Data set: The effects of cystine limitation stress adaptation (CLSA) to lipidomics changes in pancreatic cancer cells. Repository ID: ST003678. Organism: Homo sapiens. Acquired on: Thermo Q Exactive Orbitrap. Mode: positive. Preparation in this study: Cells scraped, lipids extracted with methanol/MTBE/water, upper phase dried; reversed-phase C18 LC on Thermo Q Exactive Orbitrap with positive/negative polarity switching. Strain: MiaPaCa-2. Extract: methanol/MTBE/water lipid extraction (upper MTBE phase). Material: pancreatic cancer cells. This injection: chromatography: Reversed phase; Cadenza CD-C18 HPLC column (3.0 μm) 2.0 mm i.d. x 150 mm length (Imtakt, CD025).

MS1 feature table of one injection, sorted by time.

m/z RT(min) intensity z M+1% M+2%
956.862 30.63 3.8e5 - - -
213.233 30.67 3.4e6 - - -
345.311 30.67 6.2e5 - - -
407.283 30.67 6.1e5 - - -
1127.067 30.67 5.5e5 - - -
186.213 30.67 5.3e5 - - -
380.279 30.67 4.9e5 - - -
928.830 30.67 4.8e5 - - -
945.865 30.67 4.7e5 - - -
221.222 30.67 4.6e5 - - -
218.139 30.67 4.1e5 - - -
534.452 30.67 4.0e5 - - -
254.248 30.67 3.4e5 - - -
167.154 30.71 2.7e6 - - -
317.280 30.71 8.1e5 - - -
152.143 30.71 4.6e5 - - -
289.249 30.71 3.8e5 - - -
209.201 30.75 2.6e6 - - -
950.947 30.75 1.8e6 1 82 33
1035.042 30.75 1.3e6 1 80 -
1021.029 30.75 6.1e5 - - -
227.220 30.75 4.4e5 - - -
714.618 30.75 4.4e5 - - -
255.243 30.75 4.0e5 - - -
862.784 30.75 3.8e5 - - -
878.868 30.79 2.2e6 - - -
223.217 30.79 1.3e6 - - -
1101.050 30.79 1.0e6 - - -
548.467 30.79 5.9e5 - - -
1186.147 30.79 4.2e5 - - -
504.426 30.79 4.0e5 - - -
892.884 30.83 4.7e6 1 72 29
197.201 30.83 2.0e6 - - -
492.405 30.83 1.5e6 - - -
182.190 30.83 1.4e6 - - -
168.175 30.83 1.3e6 1 14 -
216.159 30.83 1.1e6 - - -
768.759 30.83 1.0e6 - - -
718.648 30.83 3.5e5 - - -
520.436 30.87 8.1e5 - - -
171.186 30.87 6.3e5 - - -
338.342 30.87 6.2e5 - - -
425.446 30.87 5.0e5 - - -
208.170 30.87 4.5e5 - - -
223.096 30.87 4.5e5 - - -
225.209 30.87 4.2e5 - - -
436.254 30.87 3.9e5 - - -
576.374 30.87 3.5e5 - - -
240.232 30.91 1.5e6 1 12 -
239.225 30.91 5.4e5 - - -
155.154 30.96 4.6e6 - - -
916.831 30.96 5.5e5 - - -
1075.033 30.96 5.3e5 - - -
144.138 30.96 5.0e5 - - -
891.819 30.96 4.0e5 - - -
464.374 30.99 2.7e6 - - -
244.191 30.99 1.6e6 - - -
823.808 30.99 5.4e5 - - -
225.196 30.99 4.4e5 - - -
272.258 30.99 3.8e5 - - -
866.869 31.02 4.7e6 1 69 20
370.355 31.02 2.5e6 - - -
226.217 31.02 2.3e6 - - -
852.853 31.02 2.0e6 1 77 -
169.170 31.02 1.8e6 1 18 -
227.248 31.02 1.8e6 - - -
824.821 31.02 9.0e5 1 58 -
210.205 31.02 4.0e5 - - -
906.893 31.02 3.4e5 - - -
378.300 31.05 7.4e5 - - -
212.212 31.05 7.4e5 - - -
199.217 31.09 1.6e6 - - -
439.462 31.09 5.4e5 - - -
186.213 31.09 5.3e5 - - -
206.190 31.09 4.2e5 - - -
156.175 31.13 1.5e6 - - -
170.190 31.13 9.8e5 - - -
185.173 31.13 9.2e5 - - -
213.204 31.13 6.7e5 - - -
187.105 31.13 3.7e5 - - -
210.222 31.13 3.5e5 - - -
978.976 31.17 4.6e5 1 72 -
760.584 31.17 4.6e5 - - -
185.201 31.22 1.2e6 - - -
143.154 31.22 8.4e5 - - -
394.280 31.22 3.8e5 - - -
230.211 31.22 3.5e5 - - -
150.128 31.22 3.5e5 - - -
185.165 31.22 3.4e5 - - -
920.906 31.22 3.4e5 - - -
141.139 31.26 1.2e6 - - -
154.159 31.26 1.1e6 - - -
836.821 31.26 7.5e5 - - -
837.824 31.26 6.9e5 - - -
213.196 31.26 5.1e5 - - -
258.243 31.26 4.7e5 - - -
214.236 31.26 4.5e5 - - -
266.244 31.26 4.5e5 - - -
193.170 31.26 4.0e5 - - -
864.800 31.26 3.9e5 1 38 -
